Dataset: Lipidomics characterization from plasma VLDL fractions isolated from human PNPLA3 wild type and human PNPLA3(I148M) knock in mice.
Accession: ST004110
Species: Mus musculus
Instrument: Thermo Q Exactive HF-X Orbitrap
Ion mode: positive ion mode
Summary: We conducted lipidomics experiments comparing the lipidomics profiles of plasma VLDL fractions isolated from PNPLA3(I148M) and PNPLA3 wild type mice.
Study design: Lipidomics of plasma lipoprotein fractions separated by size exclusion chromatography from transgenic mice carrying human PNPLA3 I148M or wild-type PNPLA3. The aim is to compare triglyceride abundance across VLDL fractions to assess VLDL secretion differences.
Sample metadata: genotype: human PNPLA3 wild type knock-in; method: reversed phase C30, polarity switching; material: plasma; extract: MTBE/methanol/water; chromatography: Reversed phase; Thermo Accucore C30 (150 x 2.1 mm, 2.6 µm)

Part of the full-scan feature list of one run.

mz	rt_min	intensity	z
373.3073	25.36	2.5e5	-
363.2501	25.36	2.5e5	-
220.1193	25.36	2.5e5	-
276.1451	25.36	2.4e5	-
238.1297	25.36	2.4e5	-
256.1403	25.36	2.4e5	-
395.2399	25.36	2.2e5	-
277.0693	25.36	2.1e5	-
272.1351	25.36	2.0e5	-
278.1602	25.36	1.9e5	-
222.1714	25.36	1.9e5	-
294.1552	25.36	1.9e5	-
245.1607	25.36	1.7e5	-
365.2661	25.36	1.7e5	-
307.1502	25.37	4.5e5	-
429.2210	25.37	4.4e5	-
249.2073	25.37	4.2e5	-
381.2242	25.37	3.8e5	-
411.2098	25.37	3.7e5	-
262.1294	25.37	3.6e5	-
349.1604	25.37	3.4e5	-
336.1775	25.37	3.3e5	-
399.2103	25.37	3.2e5	-
372.1991	25.37	3.2e5	-
291.1815	25.37	3.2e5	-
295.9564	25.37	3.1e5	-
282.1174	25.37	3.0e5	-
218.1264	25.37	2.9e5	-
392.9937	25.37	2.9e5	-
347.2185	25.37	2.9e5	-
391.2450	25.37	2.8e5	-
377.2291	25.37	2.7e5	-
317.1936	25.37	2.6e5	-
317.2083	25.37	2.5e5	-
459.2309	25.37	2.5e5	-
305.1972	25.37	2.4e5	-
242.9255	25.37	2.4e5	-
379.2452	25.37	2.4e5	-
224.8732	25.37	2.3e5	-
291.2178	25.37	2.2e5	-
294.1922	25.37	2.0e5	-
292.2130	25.37	1.9e5	-
308.2079	25.37	1.9e5	-
296.2077	25.37	1.8e5	-
356.2036	25.39	4.4e5	-
439.2043	25.39	4.1e5	-
453.2200	25.39	4.1e5	-
368.2033	25.39	4.0e5	-
329.1567	25.39	3.9e5	-
467.2358	25.39	3.8e5	-
261.1711	25.39	3.7e5	-
439.2416	25.39	3.7e5	-
335.1820	25.39	3.6e5	-
283.1513	25.39	3.6e5	-
210.1349	25.39	3.5e5	-
393.1988	25.39	3.4e5	-
357.1882	25.39	3.3e5	-
354.1882	25.39	3.3e5	-
322.1981	25.39	3.2e5	-
205.0749	25.39	3.1e5	-
349.1979	25.39	3.0e5	-
278.1974	25.39	3.0e5	-
250.1296	25.39	3.0e5	-
232.1205	25.39	2.9e5	-
233.1397	25.39	2.9e5	-
230.1864	25.39	2.9e5	-
338.1932	25.39	2.8e5	-
266.1610	25.39	2.8e5	-
349.2095	25.39	2.7e5	-
365.2293	25.39	2.7e5	-
265.1322	25.39	2.6e5	-
387.3230	25.39	2.6e5	-
384.1990	25.39	2.5e5	-
393.2358	25.39	2.3e5	-
205.1084	25.39	2.3e5	-
333.1660	25.39	2.0e5	-
381.2606	25.39	1.9e5	-
204.1241	25.39	1.8e5	-
381.1993	25.39	1.7e5	-
321.2648	25.39	1.7e5	-
279.1926	25.40	4.4e5	-
247.1554	25.40	4.2e5	-
333.2030	25.40	3.8e5	-
340.1726	25.40	3.7e5	-
441.2198	25.40	3.7e5	-
291.1925	25.40	3.6e5	-
469.2517	25.40	3.6e5	-
366.2247	25.40	3.6e5	-
228.1456	25.40	3.6e5	-
348.1774	25.40	3.2e5	-
308.1827	25.40	3.2e5	-
377.2044	25.40	3.2e5	-
381.2359	25.40	3.2e5	-
251.1614	25.40	3.1e5	-
421.2305	25.40	3.0e5	-
324.1777	25.40	2.8e5	-
263.1614	25.40	2.7e5	-
423.2089	25.40	2.7e5	-
362.1930	25.40	2.6e5	-
407.2149	25.40	2.6e5	-
264.1816	25.40	2.6e5	-
350.1932	25.40	2.5e5	-
217.1659	25.40	2.1e5	-
262.1660	25.40	2.1e5	-
277.1769	25.40	2.0e5	-
247.1391	25.40	1.9e5	-
317.1830	25.40	1.7e5	-
351.2501	25.41	4.4e5	-
280.0967	25.41	4.3e5	-
222.1351	25.41	4.2e5	-
291.1559	25.41	3.8e5	-
273.0855	25.41	3.8e5	-
352.2087	25.41	3.6e5	-
345.2399	25.41	3.4e5	-
236.1506	25.41	3.4e5	-
305.1717	25.41	2.9e5	-
363.2134	25.41	2.8e5	-
247.1917	25.41	2.6e5	-
383.2151	25.41	2.3e5	-
280.2130	25.41	1.7e5	-
291.1672	25.41	1.5e5	-
289.1164	25.43	4.3e5	-
331.2239	25.43	4.2e5	-
301.2231	25.43	4.1e5	-
242.1724	25.43	3.9e5	-
412.3183	25.43	3.6e5	-
275.1168	25.43	3.5e5	-
319.1876	25.43	3.4e5	-
243.0194	25.43	3.0e5	-
305.2447	25.43	2.6e5	-
289.2385	25.43	2.5e5	-
259.0698	25.43	2.5e5	-
303.1926	25.43	2.4e5	-
329.2071	25.43	2.1e5	-
254.1974	25.43	2.0e5	-
207.0876	25.43	1.9e5	-
271.2127	25.43	1.9e5	-
305.2083	25.45	4.5e5	-
242.1976	25.45	4.1e5	-
307.2239	25.45	3.5e5	-
266.1973	25.45	3.4e5	-
403.3179	25.45	3.1e5	-
233.1760	25.45	3.1e5	-
309.2395	25.45	3.0e5	-
201.1712	25.45	2.7e5	-
325.2344	25.45	2.6e5	-
341.2296	25.45	2.5e5	-
220.1557	25.45	2.4e5	-
307.2491	25.45	2.1e5	-
299.2078	25.45	2.1e5	-
317.2446	25.45	1.9e5	-
367.2451	25.46	4.4e5	-
311.2187	25.46	4.3e5	-
321.2395	25.46	3.5e5	-
234.1347	25.46	3.1e5	-
321.1780	25.46	2.5e5	-
216.1456	25.46	2.3e5	-
355.2453	25.46	2.3e5	-
281.2080	25.46	2.3e5	-
339.2503	25.46	2.2e5	-
257.0905	25.46	1.9e5	-
251.1980	25.46	1.7e5	-
349.2708	25.48	3.3e5	-
384.2868	25.48	2.0e5	-
401.3022	25.48	1.7e5	-
241.1770	25.48	1.3e5	-
280.2576	25.48	1.3e5	-
311.2553	25.48	1.2e5	-
259.1875	25.49	3.4e5	-
240.1823	25.49	2.8e5	-
231.1814	25.49	1.3e5	-
224.1144	25.49	1.2e5	-
292.1515	25.50	3.8e5	-
203.1392	25.50	1.6e5	-
435.2212	25.50	1.5e5	-
371.2152	25.50	1.2e5	-
360.1579	25.52	2.4e5	-
236.1335	25.52	2.2e5	-
268.2213	25.52	1.4e5	-
324.2138	25.52	1.1e5	-
225.2321	25.54	1.9e5	-
225.1990	25.54	1.2e5	-
258.1757	25.54	1.2e5	-
351.1887	25.54	9.9e4	-
330.1669	25.54	9.8e4	-
256.1759	25.55	3.6e5	-
256.0868	25.55	3.4e5	-
273.1920	25.55	2.6e5	-
201.0084	25.55	2.5e5	-
383.2515	25.55	1.9e5	-
268.1961	25.55	1.7e5	-
206.1400	25.55	9.8e4	-
288.1778	25.57	4.4e5	-
275.1613	25.57	3.7e5	-
214.1663	25.57	1.7e5	-
228.1900	25.58	2.0e5	-
252.2263	25.58	1.4e5	-
300.0240	25.58	1.1e5	-
225.1541	25.59	1.8e5	-
260.1833	25.59	1.5e5	-
